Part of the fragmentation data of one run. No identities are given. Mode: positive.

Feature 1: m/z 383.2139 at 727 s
Product m/z|RelativeIntensity (%)
110.109|10
116.052|26
123.115|9
130.071|8
149.125|8
151.042|8
156.137|16
172.115|88
174.108|17
186.091|9
188.928|10
218.099|8
250.139|8
252.898|9
279.167|9
331.216|8
341.019|8
351.029|10
365.079|8
380.207|8
380.331|8
383.214|100

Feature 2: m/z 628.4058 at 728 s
Product m/z|RelativeIntensity (%)
172.116|8
205.952|6
283.258|8
287.235|7
296.184|6
301.037|8
312.079|8
333.207|7
337.269|6
338.279|7
339.231|7
339.301|9
347.232|6
369.296|6
411.942|6
421.902|8
426.147|7
557.875|7
585.378|8
606.315|7
607.061|7
628.406|100

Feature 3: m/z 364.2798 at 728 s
Product m/z|RelativeIntensity (%)
109.063|9
131.090|12
135.009|7
135.117|9
144.006|8
149.023|12
156.137|11
172.118|20
173.117|11
174.109|12
283.932|13
287.231|10
319.929|7
322.844|7
323.105|11
325.208|17
334.257|7
353.038|10
362.228|7
362.266|15
362.293|10
364.279|100

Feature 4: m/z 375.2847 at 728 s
Product m/z|RelativeIntensity (%)
90.971|6
137.112|8
172.114|14
173.115|8
174.114|5
189.169|10
218.949|7
222.191|11
238.905|6
265.148|7
299.264|7
313.920|8
329.959|9
334.749|10
337.262|4
361.275|7
372.942|7
373.150|6
373.204|8
373.304|10
373.396|6
375.285|100

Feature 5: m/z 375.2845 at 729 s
Product m/z|RelativeIntensity (%)
138.092|7
172.115|6
174.109|5
189.171|8
196.127|10
217.083|8
226.912|9
233.924|4
269.228|8
275.095|4
286.803|6
308.192|10
309.202|6
326.901|6
329.186|6
330.158|7
330.686|5
331.251|5
337.273|6
342.185|9
373.250|5
375.287|100

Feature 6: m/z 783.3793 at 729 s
Product m/z|RelativeIntensity (%)
97.082|8
116.053|23
128.140|8
156.137|61
172.113|50
173.112|9
184.073|20
220.058|9
249.149|8
339.286|8
383.211|21
384.219|15
423.155|50
424.162|20
425.152|39
426.161|10
439.135|10
495.335|9
627.243|11
761.154|8
781.530|10
783.382|100

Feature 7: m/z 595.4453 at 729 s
Product m/z|RelativeIntensity (%)
159.103|10
190.161|8
210.129|11
226.948|10
233.182|8
260.943|8
309.217|100
310.225|22
311.232|22
327.233|31
329.245|10
340.354|10
367.333|9
391.938|8
440.318|8
463.282|8
530.378|8
563.381|8
577.503|9
592.337|10
592.458|8
593.554|9

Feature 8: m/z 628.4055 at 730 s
Product m/z|RelativeIntensity (%)
130.069|11
135.009|11
200.158|11
259.253|10
267.161|9
272.144|11
296.167|9
317.226|9
327.228|10
339.249|16
339.287|100
340.292|30
341.231|9
352.903|9
463.659|9
471.101|13
474.092|10
541.162|10
560.829|9
584.324|11
610.812|9
628.408|41

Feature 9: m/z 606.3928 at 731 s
Product m/z|RelativeIntensity (%)
135.004|8
211.105|9
220.938|10
226.953|8
236.928|7
281.947|7
282.964|9
294.935|7
317.212|7
323.254|28
329.822|8
337.255|6
488.249|7
557.906|8
564.095|7
603.149|8
603.404|7
604.337|7
604.409|7
604.439|10
604.526|100
606.393|100

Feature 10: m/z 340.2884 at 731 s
Product m/z|RelativeIntensity (%)
148.958|15
150.973|19
169.153|18
203.131|24
229.109|23
232.917|26
246.861|16
253.861|15
265.132|16
301.220|20
328.237|16
337.258|16
338.260|56
338.301|14
338.352|26
340.285|100

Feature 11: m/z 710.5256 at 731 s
Product m/z|RelativeIntensity (%)
116.052|49
149.094|20
172.114|68
173.120|20
257.121|17
285.218|17
311.292|38
335.257|79
336.262|31
375.294|18
383.127|22
383.212|100
384.208|31
385.215|27
393.294|34
396.422|20
399.205|24
402.324|21
415.249|22
432.999|20
648.041|18
663.140|18

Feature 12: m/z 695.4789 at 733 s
Product m/z|RelativeIntensity (%)
116.051|19
139.119|13
172.117|41
174.109|11
210.189|11
211.197|13
257.080|12
261.136|13
311.257|12
312.941|13
335.256|66
350.276|14
364.885|13
381.120|12
381.213|11
381.244|11
383.213|100
384.217|22
385.214|21
397.271|12
575.182|12
657.463|12

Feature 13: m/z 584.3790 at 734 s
Product m/z|RelativeIntensity (%)
135.006|12
185.134|9
275.158|8
282.278|75
283.283|21
300.009|8
300.289|24
301.290|8
309.301|9
356.889|8
390.084|9
399.210|10
425.326|9
426.074|9
447.905|8
512.375|7
522.256|8
544.185|9
564.533|35
565.531|21
582.543|8
584.377|100

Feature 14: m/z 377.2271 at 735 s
Product m/z|RelativeIntensity (%)
132.090|4
156.138|100
352.119|4
354.738|5
374.162|5
377.224|18

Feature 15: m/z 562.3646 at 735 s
Product m/z|RelativeIntensity (%)
105.072|8
189.136|10
196.108|8
220.947|9
257.272|8
291.072|10
400.216|7
422.164|8
425.252|8
449.326|9
494.872|9
515.181|8
519.431|9
534.282|7
559.002|10
559.475|8
559.896|9
560.089|7
560.261|9
560.383|13
560.418|17
562.369|100

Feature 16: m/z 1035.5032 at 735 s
Product m/z|RelativeIntensity (%)
337.266|4
399.211|100
400.211|17
401.204|18
402.213|6
616.202|4
659.284|6
1035.518|6

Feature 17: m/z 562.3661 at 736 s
Product m/z|RelativeIntensity (%)
135.009|10
166.092|13
200.099|14
225.141|9
257.258|10
282.283|11
288.917|11
300.286|17
327.935|11
330.962|10
351.298|12
367.879|9
370.215|14
429.882|9
430.704|15
493.324|13
545.416|10
551.891|9
559.425|41
560.430|19
560.505|10
562.366|100

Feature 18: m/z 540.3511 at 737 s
Product m/z|RelativeIntensity (%)
128.952|8
163.150|11
195.103|8
206.115|8
214.997|8
248.910|9
270.215|10
283.255|9
285.238|18
328.948|8
358.884|9
397.831|9
456.233|9
457.168|8
457.798|9
459.013|8
494.779|11
509.276|9
521.415|10
537.575|12
538.631|11
540.352|100

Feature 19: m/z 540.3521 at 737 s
Product m/z|RelativeIntensity (%)
147.113|9
189.051|8
199.225|6
220.205|7
270.978|11
283.165|9
285.238|11
290.835|8
299.175|8
313.272|9
336.943|8
338.982|7
341.306|11
367.383|6
395.718|7
495.306|7
498.727|7
500.395|8
523.470|19
529.352|6
537.574|15
540.352|100

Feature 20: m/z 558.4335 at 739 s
Product m/z|RelativeIntensity (%)
134.997|12
135.059|8
199.129|11
256.262|100
258.275|10
261.950|7
274.264|9
292.265|10
299.082|9
351.887|10
354.940|8
367.341|8
474.729|8
489.882|9
518.343|23
519.363|8
526.367|8
529.888|8
535.404|14
537.506|9
551.863|9
558.433|60

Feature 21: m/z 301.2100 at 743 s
Product m/z|RelativeIntensity (%)
95.087|8
119.089|5
147.062|7
201.018|8
222.224|6
240.242|8
253.870|8
257.242|6
258.251|18
259.249|18
269.225|10
273.217|8
276.265|14
282.291|9
286.112|9
299.151|10
299.175|8
299.230|9
299.258|5
299.311|10
301.211|100

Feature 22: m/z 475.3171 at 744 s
Product m/z|RelativeIntensity (%)
116.049|15
123.117|15
135.004|14
152.142|15
168.000|16
172.115|21
185.891|18
195.133|15
200.953|14
220.025|14
256.085|18
269.022|13
283.288|17
293.181|14
335.190|14
336.926|15
397.322|13
431.319|18
435.265|25
455.358|14
473.103|42
475.320|100

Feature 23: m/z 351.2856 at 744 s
Product m/z|RelativeIntensity (%)
99.043|4
99.079|5
111.080|4
158.915|4
184.074|4
259.120|5
267.158|4
285.177|3
308.325|4
309.218|22
310.219|4
311.234|4
311.244|3
318.713|3
319.753|5
328.760|5
331.252|4
331.286|4
348.004|4
349.183|7
349.278|5
351.286|100

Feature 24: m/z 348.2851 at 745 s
Product m/z|RelativeIntensity (%)
169.031|30
174.942|37
192.943|16
248.032|19
257.246|19
260.245|22
265.252|22
270.280|31
289.241|27
290.254|27
301.205|35
304.034|23
306.332|16
309.215|93
310.225|20
327.236|23
327.740|39
328.230|19
330.212|37
333.130|21
346.209|36
348.281|100

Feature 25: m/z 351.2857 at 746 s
Product m/z|RelativeIntensity (%)
98.059|10
107.085|10
148.010|11
151.147|13
167.992|10
183.114|12
218.160|12
273.108|12
283.164|13
295.287|11
309.202|9
311.235|23
311.747|12
313.207|10
327.227|22
329.255|10
331.294|13
335.156|14
345.147|11
349.182|19
349.281|28
351.286|100

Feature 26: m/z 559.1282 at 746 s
Product m/z|RelativeIntensity (%)
102.093|11
167.060|10
173.077|16
253.192|12
256.264|27
283.955|12
295.113|10
301.209|17
303.154|11
307.315|11
311.221|9
364.877|12
384.066|12
389.110|9
416.365|15
423.289|10
472.317|11
526.348|11
557.220|9
557.356|13
557.439|12
559.128|100

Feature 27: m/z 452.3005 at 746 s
Product m/z|RelativeIntensity (%)
159.118|10
165.090|14
195.111|11
252.879|11
259.136|12
259.213|10
273.216|17
291.205|11
296.239|13
339.216|11
358.319|14
365.280|10
423.420|13
430.294|11
432.361|11
449.220|11
449.389|13
449.828|12
449.891|14
450.212|12
450.408|17
452.301|100

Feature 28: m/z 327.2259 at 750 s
Product m/z|RelativeIntensity (%)
95.087|10
143.102|11
163.150|9
177.163|9
195.172|9
247.244|12
248.239|8
261.149|9
267.272|12
268.278|10
284.267|8
284.294|21
285.282|7
286.306|9
287.329|14
288.163|11
289.248|7
296.174|12
303.292|7
310.327|7
325.184|9
327.227|100

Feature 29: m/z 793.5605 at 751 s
Product m/z|RelativeIntensity (%)
125.099|11
184.074|18
250.048|10
273.220|10
312.923|13
316.181|11
340.284|11
341.297|19
350.205|10
378.103|10
390.249|11
399.905|12
415.160|17
431.307|10
449.381|10
468.355|12
500.239|14
510.862|12
547.207|15
761.571|10
791.653|12
793.563|100

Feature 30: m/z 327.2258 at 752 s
Product m/z|RelativeIntensity (%)
136.116|6
143.107|9
157.121|7
161.140|9
171.008|7
189.164|9
247.238|8
248.240|7
249.265|6
251.021|9
266.258|7
267.257|7
270.123|8
271.217|9
284.289|9
286.314|7
310.309|6
310.337|8
311.299|7
312.153|7
325.226|6
327.225|100

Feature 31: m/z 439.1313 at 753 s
Product m/z|RelativeIntensity (%)
124.997|14
132.104|13
140.144|12
145.094|12
171.113|14
172.114|33
181.073|15
196.052|13
206.046|17
216.926|12
287.027|14
293.195|14
295.021|12
310.309|100
311.309|41
319.249|12
351.711|12
399.187|29
436.393|24
437.241|13
437.327|21
439.130|43

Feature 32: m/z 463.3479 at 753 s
Product m/z|RelativeIntensity (%)
111.078|7
154.053|7
163.153|6
180.961|5
193.967|8
199.143|6
282.274|6
285.187|5
295.188|5
302.111|5
310.306|6
311.310|7
327.272|6
331.295|6
336.919|5
377.240|5
385.296|5
393.196|7
399.368|6
461.301|5
461.380|8
463.348|100

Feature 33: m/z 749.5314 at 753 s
Product m/z|RelativeIntensity (%)
116.056|14
172.113|24
184.075|31
185.083|14
217.949|12
221.122|14
356.231|14
372.301|13
374.304|12
375.320|12
382.998|11
399.185|23
419.298|13
420.864|13
450.905|13
464.358|12
564.558|12
603.423|16
606.894|15
680.887|12
714.948|13
749.536|100

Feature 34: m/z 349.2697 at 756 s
Product m/z|RelativeIntensity (%)
125.135|9
130.167|8
153.131|9
183.856|12
231.053|7
232.095|7
261.178|6
264.281|11
300.847|6
306.276|87
307.280|23
308.277|20
308.884|6
309.738|9
310.306|9
311.230|13
323.241|9
329.284|9
330.296|7
347.258|7
347.292|7
349.272|100

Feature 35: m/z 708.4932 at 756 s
Product m/z|RelativeIntensity (%)
116.052|22
167.990|8
172.115|88
174.108|16
184.079|13
238.251|11
298.078|8
349.271|13
350.316|8
398.834|9
399.191|100
399.273|8
400.193|27
401.188|20
413.430|8
421.299|9
423.341|9
425.302|9
443.184|9
563.391|10
705.514|12
706.509|18

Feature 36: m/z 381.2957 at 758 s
Product m/z|RelativeIntensity (%)
105.070|19
107.085|29
109.061|12
109.100|47
119.087|11
123.080|12
154.968|12
171.002|13
172.116|21
179.014|12
185.008|17
185.988|12
189.030|13
195.081|12
195.142|12
199.022|13
218.104|20
264.268|29
310.309|12
339.206|12
341.233|13
381.295|100

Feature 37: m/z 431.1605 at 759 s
Product m/z|RelativeIntensity (%)
133.103|17
150.124|13
156.137|9
158.963|20
163.015|13
169.101|13
226.948|21
226.972|17
240.279|16
269.225|12
300.153|10
303.299|10
305.028|10
365.288|10
387.252|13
397.275|15
404.155|10
413.333|10
428.432|11
429.271|9
429.424|13
431.161|100

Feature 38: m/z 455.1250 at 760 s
Product m/z|RelativeIntensity (%)
116.053|7
128.140|4
135.117|5
172.114|18
173.120|5
184.069|5
204.082|5
211.119|4
233.154|4
270.058|4
352.104|9
415.187|100
416.186|28
417.183|18
427.389|4
432.738|5
452.425|5
452.525|7
453.423|8

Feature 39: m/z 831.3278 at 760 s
Product m/z|RelativeIntensity (%)
116.053|12
140.146|10
146.981|11
172.115|36
184.074|42
285.026|10
382.058|12
393.203|19
395.201|9
415.185|18
417.177|17
433.158|9
438.498|13
439.133|100
440.133|26
440.449|9
441.129|59
443.132|14
650.577|9
652.602|14
827.548|11
827.690|16

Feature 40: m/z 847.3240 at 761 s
Product m/z|RelativeIntensity (%)
116.052|5
128.143|12
156.138|20
172.115|30
286.032|5
352.104|14
354.104|8
395.159|5
455.128|100
456.131|21
457.126|48
458.126|8
471.104|7
473.100|4
847.320|8

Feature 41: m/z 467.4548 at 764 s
Product m/z|RelativeIntensity (%)
135.004|5
157.168|6
158.171|5
172.111|5
173.084|4
183.185|13
184.887|4
201.194|12
201.235|4
235.134|5
252.054|5
309.973|4
311.294|20
312.297|11
349.238|7
368.181|6
426.283|5
464.419|16
465.329|8
465.338|10
465.417|6
467.456|100

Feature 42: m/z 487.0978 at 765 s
Product m/z|RelativeIntensity (%)
150.126|22
156.138|100
157.142|50
173.113|12
200.950|10
226.956|10
229.233|10
258.272|9
265.064|10
265.969|10
372.247|14
423.151|26
424.152|10
425.149|17
441.161|12
445.303|12
445.337|25
446.172|10
446.979|10
484.478|11
484.518|16
485.383|33

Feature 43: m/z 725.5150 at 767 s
Product m/z|RelativeIntensity (%)
97.031|6
117.050|6
141.060|8
184.074|9
185.040|6
222.129|7
258.214|5
320.862|5
370.158|5
447.158|6
448.287|5
469.276|12
470.294|12
497.303|8
502.784|5
504.227|5
507.866|6
683.491|5
721.515|6
722.456|5
723.451|7
725.515|100

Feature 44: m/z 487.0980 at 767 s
Product m/z|RelativeIntensity (%)
156.138|18
157.141|22
216.918|12
227.972|8
228.228|10
311.306|10
312.300|12
342.225|9
407.069|11
423.161|9
425.152|9
441.325|10
441.388|9
445.197|8
445.338|10
446.341|11
457.279|12
463.351|12
484.468|20
485.114|13
485.381|100
485.467|26

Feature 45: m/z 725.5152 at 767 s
Product m/z|RelativeIntensity (%)
120.969|4
172.114|5
211.202|8
216.930|4
218.972|4
241.243|4
271.318|4
285.243|6
297.278|4
313.272|4
339.286|4
352.907|4
441.240|8
447.299|7
469.279|12
497.303|11
542.486|4
543.490|5
644.010|5
722.543|4
723.691|5
725.517|100

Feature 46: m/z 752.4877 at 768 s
Product m/z|RelativeIntensity (%)
124.077|8
134.999|8
184.071|15
239.238|8
265.966|7
270.978|8
319.224|7
327.833|7
339.099|8
346.891|9
415.193|7
465.946|8
481.893|7
522.406|8
540.982|7
577.524|9
685.850|7
732.983|7
749.460|7
749.957|7
750.643|8
752.493|100

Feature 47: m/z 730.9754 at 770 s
Product m/z|RelativeIntensity (%)
122.964|6
129.985|7
184.075|8
226.951|6
254.899|6
295.168|7
378.331|41
442.304|6
461.959|7
471.282|7
499.305|6
549.528|7
585.248|6
591.574|20
655.755|7
668.497|7
699.468|7
727.514|16
728.000|7
728.520|14
728.878|6
730.978|100

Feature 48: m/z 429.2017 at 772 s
Product m/z|RelativeIntensity (%)
116.049|15
132.065|11
158.973|16
168.039|12
172.114|15
173.114|13
180.041|10
184.074|12
186.132|12
187.135|12
192.098|11
217.194|13
226.954|41
257.088|12
292.214|10
319.997|12
330.028|10
336.331|11
386.981|10
427.356|12
427.415|11
429.204|100

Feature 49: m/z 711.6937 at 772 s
Product m/z|RelativeIntensity (%)
109.102|8
111.120|9
150.978|8
158.965|9
323.252|9
353.302|8
356.350|79
357.354|36
358.306|8
378.336|16
380.343|8
531.479|8
601.137|9
687.128|9
707.442|9
708.291|8
708.459|100
708.961|97
709.086|9
709.463|51
709.966|15
710.144|8

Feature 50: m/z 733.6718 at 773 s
Product m/z|RelativeIntensity (%)
149.133|5
184.073|5
200.950|4
345.969|4
378.298|56
378.332|100
379.298|7
379.337|36
380.346|5
381.139|5
381.322|5
591.576|7
638.341|4
664.915|4
730.477|7
730.981|5

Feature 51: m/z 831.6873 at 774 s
Product m/z|RelativeIntensity (%)
126.060|9
184.073|100
195.011|9
200.956|12
258.902|10
286.072|10
288.068|9
354.015|9
378.304|11
378.904|10
436.950|12
471.250|9
475.310|13
477.334|15
479.336|12
480.353|9
648.016|9
652.597|22
653.608|14
725.519|10
767.565|9
831.688|38

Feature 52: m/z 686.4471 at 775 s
Product m/z|RelativeIntensity (%)
150.124|5
184.077|4
195.004|10
199.101|4
226.953|4
248.007|4
276.063|4
335.120|4
340.174|6
372.166|7
404.319|4
405.200|4
430.914|4
484.185|4
494.407|4
496.433|6
589.198|4
638.406|4
663.673|5
684.350|5
684.449|4
686.450|100

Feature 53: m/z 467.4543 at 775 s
Product m/z|RelativeIntensity (%)
116.053|10
125.003|9
129.142|8
157.166|10
158.167|9
172.117|14
183.187|11
185.983|8
201.170|9
201.197|17
237.112|9
268.040|8
279.829|10
311.293|33
382.243|10
421.317|10
428.295|9
454.305|9
465.164|10
465.337|30
465.430|9
467.455|100

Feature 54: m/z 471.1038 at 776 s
Product m/z|RelativeIntensity (%)
116.054|26
117.051|10
128.144|13
172.117|27
173.125|23
174.112|14
197.979|13
200.952|20
201.071|13
203.202|10
245.087|11
268.027|13
270.873|11
286.038|11
335.204|10
381.092|11
427.299|10
431.169|51
433.162|18
468.374|23
468.462|23
471.108|100

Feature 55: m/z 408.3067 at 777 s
Product m/z|RelativeIntensity (%)
116.054|16
128.143|4
172.117|100
173.121|9
184.074|8
204.089|34
205.088|5
264.272|5
408.312|6

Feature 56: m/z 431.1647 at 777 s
Product m/z|RelativeIntensity (%)
116.053|20
117.055|8
118.053|5
135.086|4
158.970|11
165.102|4
172.117|31
173.117|5
226.956|16
227.080|100
227.130|4
228.082|16
229.074|13
230.077|9
245.090|20
246.101|5
269.309|5
278.147|6
358.315|8
388.883|5
429.153|4
429.440|8

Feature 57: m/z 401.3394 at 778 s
Product m/z|RelativeIntensity (%)
115.087|8
131.080|7
149.134|8
159.118|12
166.170|6
173.133|7
189.134|7
191.971|8
197.973|6
211.149|14
218.175|7
259.229|8
269.231|8
303.271|8
311.970|9
369.392|8
376.993|9
380.250|7
385.335|8
389.262|7
392.336|7
401.344|100

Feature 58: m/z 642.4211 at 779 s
Product m/z|RelativeIntensity (%)
90.979|4
134.999|4
135.106|4
150.125|4
196.113|3
270.986|4
305.184|3
310.310|7
329.222|4
336.922|4
340.167|3
360.220|4
405.220|4
471.099|5
473.100|4
477.187|3
482.488|3
492.361|4
639.384|5
640.388|5
640.852|3
642.422|100

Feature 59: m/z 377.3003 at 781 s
Product m/z|RelativeIntensity (%)
105.068|8
128.950|7
135.004|9
158.965|8
179.142|11
184.885|9
243.935|12
244.839|5
318.276|6
320.299|5
321.298|10
323.180|15
334.309|10
335.324|6
375.241|9
375.272|9
375.792|6
377.300|100

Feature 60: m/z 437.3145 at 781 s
Product m/z|RelativeIntensity (%)
127.036|10
133.096|21
162.952|11
167.034|10
172.122|9
185.132|11
217.192|10
268.266|10
270.182|10
278.207|12
282.198|12
291.157|9
296.287|18
320.873|13
359.307|12
367.320|13
377.279|13
399.283|10
421.352|12
435.313|18
435.404|17
437.320|100

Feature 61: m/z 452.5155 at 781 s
Product m/z|RelativeIntensity (%)
109.082|9
135.006|11
169.990|12
173.120|8
200.953|9
256.207|8
282.285|8
313.279|8
317.925|11
322.236|8
379.299|10
382.309|8
408.914|8
409.289|8
413.284|11
415.306|10
427.356|10
429.267|11
438.333|16
450.339|26
450.415|23
452.515|100

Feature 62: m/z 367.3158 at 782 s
Product m/z|RelativeIntensity (%)
149.948|6
163.026|7
167.993|6
184.889|9
213.186|8
231.108|5
244.101|6
259.999|7
281.126|5
295.065|4
298.865|7
323.077|6
324.767|4
327.232|5
328.238|6
335.292|8
359.243|6
365.136|32
365.171|9
365.284|14
367.317|100

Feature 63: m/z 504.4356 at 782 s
Product m/z|RelativeIntensity (%)
116.053|8
135.009|6
165.111|6
172.114|53
174.111|7
199.177|7
303.057|6
313.261|6
411.094|8
441.367|6
446.967|7
461.335|9
463.313|6
463.362|8
465.135|7
465.282|8
465.335|9
466.286|6
467.313|7
501.402|10
502.427|10
504.440|100

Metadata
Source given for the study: mixed oral bacterial isolates
Mass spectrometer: maXis
Preparation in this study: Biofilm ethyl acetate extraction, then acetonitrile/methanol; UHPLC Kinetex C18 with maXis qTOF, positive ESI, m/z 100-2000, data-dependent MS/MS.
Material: biofilm extract
Data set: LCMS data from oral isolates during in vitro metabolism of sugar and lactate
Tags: oral bacteria
Repository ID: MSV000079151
